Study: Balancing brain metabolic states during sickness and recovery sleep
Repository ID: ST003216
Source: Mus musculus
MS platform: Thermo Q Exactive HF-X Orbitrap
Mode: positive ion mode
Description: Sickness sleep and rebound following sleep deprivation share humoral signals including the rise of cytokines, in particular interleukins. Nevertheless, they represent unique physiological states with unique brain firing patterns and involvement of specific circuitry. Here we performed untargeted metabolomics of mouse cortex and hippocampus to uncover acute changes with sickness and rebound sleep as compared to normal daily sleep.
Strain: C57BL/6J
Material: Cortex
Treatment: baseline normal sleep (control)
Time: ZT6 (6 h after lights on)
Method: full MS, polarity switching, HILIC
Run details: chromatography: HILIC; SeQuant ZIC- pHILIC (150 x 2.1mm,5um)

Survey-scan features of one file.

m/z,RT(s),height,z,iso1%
343.3112,115,2.7e5,-,-
212.0893,116,1.3e6,-,-
119.0896,116,6.5e5,-,-
244.1178,116,5.3e5,-,-
423.1824,117,1.4e6,1,16
382.3003,117,4.2e5,-,-
610.1836,117,2.7e5,-,-
136.1049,117,2.6e5,-,-
784.5833,119,2.8e5,-,-
86.0600,120,1.7e6,-,-
184.1696,120,1.5e6,-,-
199.1692,120,7.1e5,-,-
212.1211,121,7.7e5,-,-
285.2943,121,3.1e5,-,-
464.1429,121,2.8e5,-,-
250.0508,122,1.1e6,-,-
280.1622,122,4.4e5,-,-
445.1644,122,3.9e5,-,-
447.1166,122,2.5e5,-,-
234.0769,123,3.5e6,1,7
123.0659,123,3.4e5,-,-
122.0812,125,2.2e6,-,-
192.1548,125,2.8e5,-,-
538.1618,125,2.5e5,-,-
193.1630,127,3.7e6,-,-
808.5844,128,4.3e5,-,-
192.1383,128,3.2e5,-,-
192.1646,129,2.8e5,-,-
463.1458,131,4.0e5,-,-
123.0660,131,3.6e5,-,-
123.0525,131,3.6e5,-,-
235.9129,131,3.1e5,-,-
233.9147,134,4.4e5,-,-
162.0583,137,3.1e5,-,-
182.0293,138,1.7e6,1,21
123.0442,138,6.2e5,-,-
124.0523,138,4.4e5,-,-
181.0214,140,2.4e5,-,-
222.0525,141,4.8e6,1,6
171.1128,141,2.0e6,-,-
